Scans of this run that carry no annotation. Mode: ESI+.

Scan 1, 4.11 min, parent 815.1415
{(408.1841, 100)|(340.1525, 93)|(341.1585, 89)|(241.0817, 58)|(409.1967, 45)|(430.1711, 37)|(533.9496, 33)|(339.8584, 32)|(694.0999, 32)|(618.8738, 30)|(283.0954, 27)|(432.1913, 27)|(527.7179, 27)|(661.8738, 26)|(237.1393, 25)|(427.9196, 25)|(777.9468, 24)|(538.1567, 23)|(186.9207, 22)|(237.8786, 20)|(611.0264, 20)|(161.1272, 19)|(235.0995, 19)|(557.0837, 18)|(752.3209, 18)|(491.0565, 14)|(789.3626, 12)|(407.2925, 11)}

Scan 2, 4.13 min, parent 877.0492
{(470.1104, 100)|(472.1117, 40)|(471.1105, 20)|(473.1104, 18)|(191.0069, 12)|(430.1564, 8)|(145.0621, 7)|(441.1704, 7)|(148.0836, 7)|(133.9846, 6)|(442.7729, 6)|(368.0327, 6)|(299.0082, 6)|(422.8664, 6)|(646.7184, 6)|(356.0475, 5)|(411.0728, 5)|(568.6900, 5)|(452.1074, 5)|(342.9400, 5)|(363.0479, 5)|(403.0723, 5)|(582.8350, 5)|(645.7723, 5)|(708.7637, 5)|(353.3338, 5)|(590.7126, 5)|(374.8064, 4)}

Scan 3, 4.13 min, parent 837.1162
{(430.1758, 100)|(431.1739, 40)|(319.9389, 30)|(460.6949, 30)|(625.8347, 30)|(461.7806, 30)|(422.2936, 26)|(246.8950, 25)|(357.1149, 24)|(297.9388, 23)|(518.9444, 22)|(669.6846, 22)|(808.0142, 22)|(459.0048, 21)|(430.2241, 21)|(455.9229, 21)|(354.1610, 20)|(368.8464, 20)|(432.1789, 20)|(638.1881, 20)|(648.8612, 20)|(416.8147, 19)|(631.1585, 19)|(684.1990, 18)|(705.0807, 18)|(789.6142, 18)|(385.0163, 17)|(425.8881, 16)}

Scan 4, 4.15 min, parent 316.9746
{(302.0436, 100)|(301.0303, 87)|(137.0223, 30)|(285.0425, 16)|(245.0420, 16)|(257.0435, 14)|(274.0452, 14)|(256.0294, 13)|(273.0397, 12)|(210.9153, 12)|(259.0195, 11)|(190.0575, 11)|(228.0384, 10)|(193.0161, 10)|(120.0188, 9)|(126.0249, 9)|(128.0618, 9)|(136.0103, 9)|(241.0538, 9)|(134.0099, 8)|(227.0282, 8)|(260.2875, 8)|(273.8758, 8)|(206.0588, 8)|(173.0495, 7)|(177.0520, 7)|(213.0596, 7)|(138.0207, 7)}

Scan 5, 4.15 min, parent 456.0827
{(241.0856, 100)|(340.1507, 42)|(283.0959, 32)|(255.0896, 22)|(139.0303, 18)|(282.8510, 17)|(241.0322, 17)|(362.0020, 17)|(274.1624, 16)|(213.0940, 14)|(260.9366, 14)|(341.1511, 13)|(344.9886, 13)|(242.0840, 12)|(168.0953, 11)|(296.2304, 11)|(178.9771, 11)|(214.0922, 11)|(291.1043, 11)|(165.0182, 11)|(284.0941, 11)|(339.1542, 10)|(391.0184, 10)|(243.0758, 10)|(330.1181, 10)|(453.1689, 9)|(339.2019, 9)|(379.1032, 9)}

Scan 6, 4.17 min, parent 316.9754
{(302.0421, 100)|(301.0325, 67)|(229.0498, 25)|(303.0447, 18)|(274.0494, 18)|(137.0223, 18)|(228.0412, 15)|(273.0373, 14)|(153.0163, 12)|(200.0459, 12)|(285.0407, 12)|(204.0422, 10)|(245.0444, 10)|(257.0466, 9)|(275.0548, 9)|(304.0486, 8)|(203.0311, 8)|(217.0475, 8)|(299.0493, 8)|(193.0119, 8)|(150.0287, 7)|(215.0338, 7)|(201.0459, 7)|(225.8750, 6)|(99.0091, 5)|(195.1729, 5)|(289.8831, 5)|(286.0385, 5)}

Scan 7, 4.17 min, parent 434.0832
{(241.0829, 100)|(340.1529, 59)|(283.0949, 40)|(255.1028, 30)|(282.1072, 21)|(341.1591, 19)|(308.1731, 13)|(200.0875, 12)|(257.1046, 12)|(185.0993, 11)|(196.9955, 11)|(213.0863, 11)|(289.0602, 11)|(242.0895, 11)|(284.0925, 11)|(330.2228, 10)|(144.9326, 10)|(277.0236, 10)|(307.0317, 10)|(254.1145, 10)|(166.0783, 10)|(292.9442, 10)|(349.1114, 10)|(197.0877, 9)|(243.0906, 9)|(281.8643, 9)|(222.1160, 8)|(257.0641, 8)}

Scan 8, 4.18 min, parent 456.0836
{(241.0859, 100)|(214.9871, 33)|(428.8585, 32)|(349.9597, 32)|(340.1539, 31)|(174.0959, 29)|(373.0381, 28)|(163.0351, 27)|(391.0182, 27)|(156.1141, 26)|(206.1301, 26)|(161.0615, 26)|(240.9796, 25)|(241.0228, 25)|(257.0864, 25)|(398.9846, 24)|(124.0863, 23)|(255.1088, 23)|(256.2892, 22)|(257.1088, 22)|(112.0743, 22)|(169.0203, 22)|(360.9500, 22)|(255.0036, 21)|(439.9796, 21)|(389.9917, 20)|(407.0152, 20)|(284.0974, 20)}

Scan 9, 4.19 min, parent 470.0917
{(241.0827, 100)|(340.1593, 50)|(341.1524, 45)|(282.1078, 33)|(242.0915, 29)|(284.1056, 29)|(283.1235, 26)|(234.1574, 24)|(241.0074, 23)|(272.9575, 23)|(455.1156, 23)|(255.1039, 21)|(165.9399, 20)|(226.0546, 20)|(124.9881, 19)|(155.0838, 19)|(128.0009, 19)|(143.0864, 19)|(427.0881, 19)|(374.9873, 18)|(341.0113, 16)|(240.8776, 15)|(341.2429, 15)|(361.9602, 15)|(153.0655, 14)|(217.1255, 14)|(244.2034, 14)|(307.0700, 14)}

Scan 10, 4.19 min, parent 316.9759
{(302.0418, 100)|(301.0331, 43)|(274.0482, 29)|(228.0391, 26)|(229.0467, 19)|(137.0227, 18)|(303.0487, 16)|(245.0420, 13)|(285.0411, 12)|(153.0186, 10)|(108.0182, 10)|(257.0421, 10)|(200.0456, 8)|(166.0213, 8)|(273.0353, 7)|(227.0343, 5)|(110.0351, 5)|(256.0451, 5)|(304.0446, 5)|(217.0440, 5)|(193.0120, 4)|(162.0294, 4)|(203.0325, 4)|(275.0477, 4)|(136.0171, 4)|(218.0517, 4)|(175.0185, 4)|(211.7773, 4)}

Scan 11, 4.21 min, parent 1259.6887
{(943.9874, 100)|(944.9850, 59)|(339.0497, 52)|(912.8074, 50)|(273.0987, 48)|(230.0819, 43)|(845.8811, 42)|(879.2028, 42)|(891.8295, 41)|(503.1922, 40)|(531.2052, 39)|(1018.8693, 38)|(807.8542, 37)|(1008.5848, 37)|(143.1340, 36)|(473.0317, 36)|(916.3766, 35)|(945.9767, 35)|(347.1875, 34)|(824.2623, 33)|(107.9681, 32)|(339.1466, 31)|(829.7454, 31)|(906.7323, 28)|(945.0771, 27)|(1165.7942, 26)|(424.2422, 23)|(639.4097, 22)}

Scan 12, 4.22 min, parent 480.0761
{(265.0848, 100)|(113.0837, 95)|(350.1384, 72)|(112.0769, 70)|(351.1409, 27)|(448.1854, 25)|(266.0856, 20)|(98.0509, 16)|(209.0962, 16)|(253.0875, 12)|(244.1287, 12)|(157.1084, 10)|(239.0671, 10)|(292.1118, 10)|(152.9596, 10)|(204.0522, 10)|(169.0643, 10)|(226.0305, 9)|(263.0593, 9)|(100.0555, 9)|(310.1151, 9)|(152.1680, 9)|(291.0803, 9)|(401.0025, 9)|(99.0605, 9)|(156.1140, 9)|(365.0184, 9)|(104.0686, 9)}

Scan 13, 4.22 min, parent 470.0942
{(241.0838, 100)|(340.1543, 69)|(283.0951, 37)|(341.1521, 26)|(255.1015, 23)|(213.0798, 15)|(288.8706, 15)|(225.1994, 15)|(272.7174, 15)|(284.1089, 14)|(131.1499, 14)|(342.1628, 14)|(243.2029, 14)|(289.1210, 13)|(128.9212, 13)|(302.9510, 13)|(165.0539, 12)|(242.0871, 12)|(318.0760, 12)|(212.0874, 12)|(282.1115, 12)|(345.1228, 12)|(153.9383, 11)|(277.0102, 11)|(128.8738, 11)|(156.1066, 11)|(438.1903, 11)|(278.1741, 10)}

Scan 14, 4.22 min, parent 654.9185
{(339.0473, 100)|(373.0203, 46)|(356.0134, 31)|(264.0933, 31)|(341.0553, 28)|(355.0602, 27)|(255.0671, 27)|(187.7978, 26)|(302.0545, 26)|(506.0447, 26)|(361.0443, 24)|(453.9443, 23)|(266.9634, 23)|(245.1435, 22)|(107.9616, 22)|(357.0280, 22)|(455.4764, 22)|(568.0584, 22)|(357.0577, 21)|(642.0763, 21)|(652.3228, 21)|(653.4008, 20)|(340.0416, 18)|(358.9938, 18)|(193.9929, 18)|(324.0241, 18)|(355.0152, 18)|(409.0551, 18)}

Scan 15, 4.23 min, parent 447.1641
{(107.9689, 100)|(445.3267, 90)|(299.9723, 78)|(394.0148, 77)|(147.9043, 73)|(164.1959, 67)|(317.0085, 65)|(301.1040, 63)|(314.0283, 63)|(364.0305, 60)|(409.0211, 52)|(328.9725, 50)|(304.0363, 43)|(391.9395, 43)|(176.1711, 25)}

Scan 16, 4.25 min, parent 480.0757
{(265.0827, 100)|(113.0843, 80)|(350.1369, 68)|(266.0927, 41)|(351.1310, 40)|(252.7711, 38)|(293.0783, 37)|(99.0507, 36)|(211.1407, 36)|(394.0189, 34)|(243.1123, 31)|(112.0738, 29)|(114.0849, 28)|(112.9441, 28)|(241.0846, 27)|(198.0137, 26)|(448.1832, 26)|(131.0360, 24)|(223.0751, 24)|(374.0206, 24)|(121.0611, 23)|(214.0455, 23)|(247.0074, 23)|(263.1272, 23)|(302.0373, 23)|(394.4615, 23)|(125.0660, 22)|(402.9859, 21)}

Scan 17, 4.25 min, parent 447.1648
{(110.0628, 100)|(282.0113, 96)|(366.9566, 90)|(211.0800, 84)|(274.2150, 84)|(377.9414, 84)|(353.9025, 76)|(261.1133, 69)|(311.0833, 67)|(226.0216, 61)|(247.0606, 59)|(441.3876, 55)|(311.0131, 47)|(406.0040, 45)|(338.4178, 33)|(299.0012, 29)|(385.4536, 10)}

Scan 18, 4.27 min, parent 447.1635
{(254.8576, 100)|(317.0579, 98)|(388.9981, 98)|(261.9116, 96)|(121.0370, 87)|(247.0826, 85)|(350.8913, 81)|(107.9662, 79)|(368.8463, 77)|(156.8536, 72)|(183.8640, 72)|(331.9685, 72)|(176.1210, 70)|(254.9942, 68)|(359.1411, 68)|(444.8525, 68)|(311.1326, 66)|(207.0256, 32)}

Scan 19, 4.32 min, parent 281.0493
{(120.0424, 100)|(134.0974, 38)|(147.0658, 30)|(119.0377, 24)|(121.0480, 23)|(188.0735, 23)|(189.0423, 23)|(143.9998, 22)|(146.0803, 20)|(161.0526, 20)|(143.0389, 17)|(160.0755, 17)|(232.0729, 14)|(159.0824, 10)|(177.0652, 10)}

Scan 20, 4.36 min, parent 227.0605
{(156.9758, 100)|(126.9965, 60)|(154.9932, 57)|(213.9117, 44)|(200.9964, 43)|(171.0993, 38)|(192.9577, 37)|(97.9860, 35)|(120.9495, 34)|(127.0144, 23)|(128.1001, 18)|(134.9632, 17)}

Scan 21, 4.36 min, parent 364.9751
{(197.0005, 100)|(154.9881, 97)|(200.9928, 74)|(213.0509, 63)|(227.0057, 57)|(226.0606, 53)|(182.9826, 52)|(169.0059, 50)|(210.9812, 46)|(224.9936, 46)|(198.0614, 40)|(159.0908, 40)|(167.0262, 36)|(198.9942, 36)|(264.0256, 34)|(228.9888, 32)|(171.8760, 32)|(243.1007, 31)|(115.0606, 31)|(181.0627, 31)|(157.0708, 29)|(237.0176, 29)|(152.0528, 29)|(197.0571, 29)|(251.0380, 29)|(259.0279, 29)|(302.0478, 29)|(345.2253, 29)}

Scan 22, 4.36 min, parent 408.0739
{(241.0869, 100)|(283.0909, 66)|(242.0879, 51)|(340.1529, 45)|(109.0442, 42)|(218.0122, 42)|(255.7194, 37)|(255.1008, 35)|(291.1291, 34)|(284.1013, 34)|(282.1148, 31)|(361.1127, 30)|(127.0122, 29)|(286.9561, 28)|(242.9331, 28)|(213.0898, 27)|(232.9712, 26)|(359.2355, 26)|(324.2394, 24)|(341.1548, 24)|(149.1317, 24)|(388.1037, 24)|(254.1781, 23)|(292.8626, 22)|(281.0264, 21)|(269.0848, 20)|(219.0361, 18)|(338.7915, 18)}

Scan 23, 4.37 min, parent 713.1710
{(515.2669, 100)|(319.2771, 64)|(102.0704, 48)|(199.1091, 48)|(230.9615, 48)|(203.0671, 46)|(420.2144, 46)|(251.9460, 45)|(122.0968, 43)|(509.2469, 43)|(404.9582, 41)|(556.2432, 40)|(450.1574, 39)|(497.9073, 39)|(410.8429, 38)|(538.2351, 38)|(667.8986, 38)|(668.0735, 37)|(507.8107, 36)|(576.2710, 36)|(427.8660, 35)|(453.2283, 35)|(246.1200, 34)|(436.0187, 34)|(414.1737, 33)|(711.3889, 31)|(613.2866, 30)|(615.0721, 30)}

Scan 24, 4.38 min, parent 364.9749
{(154.9879, 100)|(191.0329, 91)|(196.9971, 77)|(200.9946, 68)|(279.0248, 56)|(224.9902, 50)|(252.9866, 46)|(227.0080, 44)|(98.9993, 41)|(229.0038, 38)|(169.0064, 34)|(156.9904, 32)|(185.0603, 32)|(192.0399, 31)|(147.0465, 29)|(156.9085, 29)|(147.0006, 26)|(214.0665, 26)|(277.0811, 26)|(226.0595, 25)|(163.0428, 24)|(295.0909, 24)|(95.0454, 24)|(182.9987, 24)|(128.0641, 23)|(265.0356, 23)|(176.0498, 23)|(264.9979, 23)}

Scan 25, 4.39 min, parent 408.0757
{(241.0871, 100)|(242.0847, 74)|(340.1554, 66)|(282.1161, 47)|(255.1008, 46)|(283.0941, 41)|(241.9384, 30)|(282.8878, 29)|(252.9896, 28)|(341.1601, 26)|(197.0934, 25)|(286.2216, 25)|(110.0483, 24)|(170.0752, 23)|(185.8692, 23)|(344.1353, 22)|(213.0946, 21)|(306.9586, 21)|(136.0846, 20)|(213.2689, 20)|(144.0738, 20)|(317.1293, 20)|(132.9867, 19)|(229.9343, 18)|(238.7727, 18)|(360.2396, 18)|(221.8967, 18)|(346.9173, 18)}

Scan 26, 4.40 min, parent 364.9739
{(196.9983, 100)|(154.9893, 68)|(192.0418, 67)|(227.0069, 60)|(182.9826, 59)|(214.0620, 50)|(169.0064, 50)|(202.9905, 38)|(186.0646, 38)|(200.9937, 34)|(226.0606, 34)|(191.0273, 33)|(252.9884, 31)|(116.8781, 26)|(139.0515, 26)|(198.9871, 26)|(133.0394, 25)|(171.0030, 24)|(95.0861, 24)|(199.9818, 24)|(263.0231, 24)|(266.9897, 24)|(197.9941, 23)|(210.9802, 23)|(155.9926, 23)|(187.0721, 23)|(249.0229, 23)|(180.9888, 22)}

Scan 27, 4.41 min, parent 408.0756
{(340.1582, 100)|(242.0827, 99)|(241.0808, 98)|(282.1039, 85)|(255.1075, 63)|(127.0907, 61)|(283.0975, 61)|(341.1635, 55)|(187.0720, 46)|(109.0442, 44)|(231.9547, 42)|(341.2414, 42)|(152.0626, 41)|(163.9054, 40)|(217.9887, 40)|(256.1078, 40)|(129.0660, 35)|(136.9147, 34)|(141.0629, 34)|(360.0318, 34)|(205.1541, 32)|(254.1210, 31)|(331.1893, 31)|(129.0276, 28)|(185.0912, 28)|(311.1431, 28)|(143.8780, 27)|(282.9112, 26)}

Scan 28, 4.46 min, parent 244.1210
{(157.0081, 100)|(168.0497, 58)|(170.9900, 54)|(162.9996, 47)|(187.0241, 45)|(145.9818, 43)|(115.0136, 42)|(153.0286, 42)|(163.0224, 42)|(214.0639, 42)|(155.0072, 42)|(125.0081, 41)|(153.8471, 41)|(150.9999, 40)|(129.0705, 39)|(180.9957, 39)|(208.9889, 39)|(167.0208, 39)|(119.0092, 37)|(172.0143, 37)|(221.0347, 37)|(140.0012, 36)|(176.9990, 36)|(154.0199, 34)|(185.0672, 34)|(189.9971, 34)|(115.0542, 33)|(132.9774, 33)}

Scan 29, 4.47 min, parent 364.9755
{(197.0003, 100)|(154.9882, 94)|(200.9935, 62)|(224.9928, 60)|(169.0039, 50)|(214.0571, 49)|(192.0423, 44)|(202.9899, 41)|(198.9955, 41)|(228.9989, 31)|(242.0613, 30)|(172.0039, 28)|(155.9948, 28)|(95.0833, 24)|(182.9826, 24)|(145.0308, 24)|(185.0591, 24)|(133.0254, 23)|(201.9962, 23)|(145.0044, 23)|(212.9767, 23)|(121.0641, 22)|(197.0629, 22)|(210.9772, 22)|(227.0076, 22)|(249.0362, 21)|(157.0670, 21)|(211.9771, 21)}

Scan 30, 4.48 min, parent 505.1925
{(190.9971, 100)|(347.9300, 97)|(390.2671, 92)|(371.2507, 88)|(256.0091, 78)|(291.0534, 77)|(227.1362, 73)|(283.1121, 72)|(289.0028, 72)|(271.1488, 67)|(294.9883, 67)|(338.9564, 67)|(438.1199, 67)|(216.8325, 63)|(267.1686, 63)|(166.9979, 62)|(462.8076, 62)|(331.2111, 60)|(323.9241, 57)|(359.0695, 57)|(139.0491, 55)|(396.0286, 55)|(428.9411, 55)|(285.9556, 53)|(362.8621, 53)|(427.7836, 53)|(241.8889, 52)|(300.9730, 52)}

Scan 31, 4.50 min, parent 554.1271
{(527.2772, 100)|(231.0614, 63)|(510.2715, 50)|(528.2731, 44)|(193.1250, 41)|(261.0717, 41)|(192.0327, 37)|(552.3120, 32)|(261.1071, 30)|(360.0131, 29)|(309.0649, 27)|(448.9844, 27)|(471.1254, 24)|(359.8922, 24)|(378.8709, 24)|(479.2687, 24)|(256.8569, 23)|(300.9766, 23)|(313.1088, 23)|(354.8994, 22)|(441.1873, 22)|(213.0626, 22)|(354.1274, 22)|(195.1563, 21)|(360.0622, 21)|(509.2560, 20)|(169.9428, 19)|(362.0362, 19)}

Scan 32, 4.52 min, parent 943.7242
{(262.1404, 100)|(390.9438, 93)|(859.5457, 93)|(367.4221, 89)|(218.0828, 87)|(349.0112, 85)|(480.2278, 83)|(429.1515, 80)|(759.4837, 76)|(790.7669, 76)|(461.8192, 74)|(601.1293, 74)|(512.8239, 72)|(579.2755, 72)|(236.1566, 70)|(466.1663, 70)|(922.0197, 70)|(352.3320, 65)|(474.1802, 65)|(805.2384, 61)|(904.6791, 59)|(479.2165, 57)|(406.8349, 52)|(475.1949, 52)|(818.9067, 52)|(569.7490, 50)|(588.8906, 50)|(803.0373, 43)}

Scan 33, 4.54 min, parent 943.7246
{(631.3088, 100)|(740.3106, 100)|(128.9598, 81)|(699.9167, 81)|(282.9582, 79)|(650.7182, 79)|(355.9425, 77)|(164.0482, 75)|(822.8185, 68)|(167.9200, 67)|(132.9821, 65)|(469.0800, 63)|(546.7182, 61)|(710.0945, 60)|(510.8157, 58)|(650.3121, 58)|(913.0372, 58)|(613.1686, 56)|(801.6787, 56)|(393.0125, 54)|(405.0825, 54)|(453.1819, 53)|(561.8998, 53)|(581.8651, 53)|(778.8354, 53)|(540.7870, 51)|(684.8866, 51)|(533.0165, 49)}

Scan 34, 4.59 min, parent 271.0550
{(121.0286, 100)|(117.0702, 55)|(115.0526, 47)|(122.0326, 25)|(133.9686, 13)|(173.0287, 13)|(124.0821, 13)|(119.0919, 12)|(137.0662, 12)|(215.7614, 10)|(212.1080, 9)|(116.9858, 8)|(205.8876, 6)|(121.0962, 3)}

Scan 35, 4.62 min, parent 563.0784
{(293.1126, 100)|(294.1194, 32)|(157.0635, 15)|(295.1160, 7)|(172.0901, 6)|(490.3029, 5)|(154.0522, 5)|(164.0508, 5)|(222.8022, 5)|(296.1279, 5)|(119.0506, 4)|(292.7504, 4)|(149.0614, 4)|(223.9501, 4)|(281.0566, 4)|(293.2376, 4)|(145.1629, 4)|(209.0495, 3)|(231.2128, 3)|(242.7348, 3)|(187.1168, 3)|(222.0688, 3)|(299.9969, 3)|(302.1830, 3)|(326.0951, 3)|(278.1812, 3)|(143.8685, 3)|(150.8600, 3)}

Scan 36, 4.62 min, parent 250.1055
{(117.0699, 100)|(115.0507, 42)|(149.0628, 34)|(163.1141, 33)|(175.9152, 28)|(194.0736, 28)|(118.9637, 26)|(152.9549, 24)|(122.0310, 20)|(109.9252, 9)}

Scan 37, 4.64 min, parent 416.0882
{(142.0860, 100)|(259.0598, 49)|(114.0915, 48)|(100.0757, 47)|(360.1437, 35)|(231.0648, 30)|(219.0648, 19)|(287.1360, 15)|(260.0593, 14)|(315.1206, 13)|(342.1298, 11)|(113.0817, 11)|(245.0753, 11)|(300.0860, 10)|(102.0917, 9)|(203.0716, 9)|(190.0592, 9)|(112.0733, 8)|(348.1467, 7)|(274.1165, 7)|(398.1929, 7)|(99.9740, 6)|(144.9735, 6)|(259.1084, 6)|(259.1331, 6)|(261.0742, 5)|(265.0915, 5)|(268.0348, 5)}

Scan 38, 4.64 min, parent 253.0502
{(117.0690, 100)|(121.0283, 55)|(115.0536, 44)|(209.0984, 28)|(118.0711, 25)|(116.0620, 23)|(117.8765, 23)|(219.0627, 23)|(251.1823, 23)|(117.0396, 20)|(120.0778, 20)|(216.9352, 19)|(113.9128, 19)|(121.9826, 10)|(119.1396, 5)}

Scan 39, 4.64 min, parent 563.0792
{(293.1142, 100)|(294.1171, 25)|(157.0616, 24)|(154.0501, 8)|(209.0552, 7)|(542.9461, 7)|(184.0746, 6)|(293.0433, 6)|(174.0328, 6)|(270.9294, 6)|(290.2732, 6)|(222.0776, 5)|(119.0462, 5)|(140.8716, 5)|(291.2268, 5)|(416.2283, 5)|(237.7590, 5)|(293.8547, 5)|(181.9986, 5)|(150.9529, 5)|(218.9508, 4)|(290.1104, 4)|(311.1363, 4)|(315.0791, 4)|(525.3115, 4)|(215.1274, 4)|(295.1247, 4)|(338.0924, 4)}

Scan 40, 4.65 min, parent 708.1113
{(438.1870, 100)|(293.1135, 60)|(439.1913, 21)|(294.1183, 15)|(157.0623, 10)|(440.1920, 6)|(295.1193, 4)|(267.0852, 3)|(292.9816, 3)|(457.2093, 2)|(154.8833, 2)|(456.2068, 2)}

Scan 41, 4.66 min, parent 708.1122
{(438.1871, 100)|(293.1145, 82)|(439.1885, 29)|(294.1174, 15)|(157.0614, 8)|(440.1887, 4)|(267.0822, 3)|(222.0812, 3)|(295.1202, 3)|(444.1928, 2)|(416.1546, 2)|(158.0638, 2)}

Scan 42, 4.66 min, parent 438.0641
{(122.0728, 100)|(173.0249, 94)|(322.0357, 90)|(112.9886, 80)|(382.1418, 80)|(191.0421, 78)|(198.0530, 78)|(142.0884, 76)|(410.1091, 74)|(158.0724, 72)|(332.0484, 68)|(165.0771, 66)|(222.0420, 66)|(223.0307, 66)|(307.1819, 64)|(120.9539, 62)|(301.0940, 60)|(315.1158, 58)|(394.2049, 58)|(418.0876, 54)|(431.3891, 52)|(203.0048, 50)|(351.0257, 50)|(357.1263, 50)|(287.0304, 36)|(363.2415, 32)|(434.2129, 24)|(378.8128, 18)}

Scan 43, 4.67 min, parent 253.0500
{(117.0690, 100)|(121.0265, 71)|(115.0537, 61)|(118.0775, 19)|(134.9632, 18)|(176.0603, 17)|(122.0420, 15)|(131.0863, 14)|(209.0552, 14)|(116.0576, 14)|(107.9062, 12)}

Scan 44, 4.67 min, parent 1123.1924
{(438.1880, 100)|(439.1914, 25)|(293.1136, 17)|(440.1923, 5)|(456.1990, 3)|(294.1184, 3)}

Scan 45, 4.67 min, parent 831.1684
{(416.2063, 100)|(417.2094, 31)|(142.0872, 11)|(360.1425, 9)|(259.0609, 8)|(418.2109, 7)|(100.0740, 3)|(102.0923, 2)|(315.1179, 2)|(342.1334, 2)|(361.1447, 2)|(114.0925, 2)|(274.1181, 2)}

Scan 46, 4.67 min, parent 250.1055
{(115.0507, 100)|(121.0296, 91)|(147.0851, 62)|(106.0597, 61)|(117.0678, 46)|(236.9525, 44)|(168.0000, 41)|(176.0577, 40)|(165.1206, 37)|(116.0619, 36)|(185.0507, 33)|(237.1547, 26)|(180.9101, 17)}

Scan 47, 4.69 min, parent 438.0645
{(382.1305, 100)|(299.0186, 57)|(221.1383, 56)|(291.0433, 56)|(122.0577, 51)|(407.1279, 50)|(165.0669, 47)|(407.0877, 47)|(188.1500, 46)|(166.0784, 45)|(395.2171, 43)|(418.2259, 43)|(193.0683, 41)|(328.2188, 41)|(297.0121, 40)|(398.0035, 40)|(246.0174, 38)|(363.1656, 38)|(297.3620, 36)|(173.0941, 34)|(191.0383, 34)|(418.0997, 34)|(216.7680, 33)|(322.8540, 33)|(206.0246, 32)|(323.9743, 32)|(179.0624, 31)|(301.3669, 31)}

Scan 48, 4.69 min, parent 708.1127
{(438.1856, 100)|(293.1140, 73)|(439.1915, 29)|(294.1186, 18)|(363.1475, 7)|(221.2301, 7)|(137.0661, 6)|(276.2822, 6)|(437.3080, 6)|(444.1759, 6)|(375.2150, 6)|(118.9572, 5)|(404.1136, 5)|(438.0950, 5)|(456.2147, 5)|(173.0522, 5)|(337.7703, 5)|(416.1892, 5)|(438.4408, 5)|(142.0884, 5)|(276.0970, 5)|(337.1013, 5)|(482.1443, 5)|(140.0884, 5)|(440.1782, 5)|(232.1912, 4)|(292.2295, 4)|(297.1212, 4)}

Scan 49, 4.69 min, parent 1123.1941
{(438.1864, 100)|(439.1882, 33)|(293.1147, 26)|(440.1910, 5)|(294.1173, 5)|(358.9904, 4)|(418.7389, 4)|(180.1239, 4)|(328.3162, 4)|(179.2169, 3)|(667.6313, 3)|(391.7981, 3)|(670.9420, 3)|(157.0556, 3)|(426.1552, 3)|(437.9526, 3)|(497.1794, 3)|(204.0951, 3)|(319.0496, 3)|(320.8545, 3)|(415.8036, 3)|(437.4204, 3)|(658.7133, 3)|(287.9617, 3)|(339.1067, 3)|(673.8682, 3)|(740.8792, 3)|(338.1252, 3)}

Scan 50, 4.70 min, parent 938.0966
{(438.1891, 100)|(523.1607, 30)|(439.1918, 24)|(524.1835, 22)|(107.9665, 12)|(537.1829, 8)|(267.9988, 8)|(479.1902, 7)|(97.1211, 7)|(360.1263, 7)|(297.0429, 7)|(389.0964, 7)|(440.2011, 7)|(456.1992, 6)|(505.5976, 6)|(416.1974, 6)|(257.0259, 6)|(474.1194, 6)|(526.2011, 6)|(353.8540, 6)|(353.0683, 5)|(250.1864, 5)|(393.3913, 5)|(525.1569, 5)|(332.3893, 5)|(412.2763, 5)|(270.0521, 5)|(302.9513, 5)}

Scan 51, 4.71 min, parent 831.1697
{(416.2056, 100)|(417.2061, 33)|(142.0853, 15)|(315.1268, 11)|(352.1152, 11)|(413.2803, 10)|(286.9123, 10)|(403.1619, 9)|(272.9050, 9)|(418.2154, 9)|(533.0670, 9)|(737.9512, 9)|(222.9682, 8)|(266.1254, 8)|(415.8685, 8)|(420.2471, 8)|(466.0029, 8)|(507.1382, 8)|(627.8080, 8)|(102.0804, 8)|(114.0913, 8)|(405.0864, 8)|(414.1395, 8)|(416.1413, 8)|(446.1044, 8)|(247.0576, 7)|(381.6885, 7)|(439.1829, 7)}

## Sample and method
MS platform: maXis
Sample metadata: method: Bruker maXis qTOF, positive ESI, C18 reversed phase LC-MS/MS; run type: standard; material: natural product library compound MLS001158712
Data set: NIH Natural Products Library
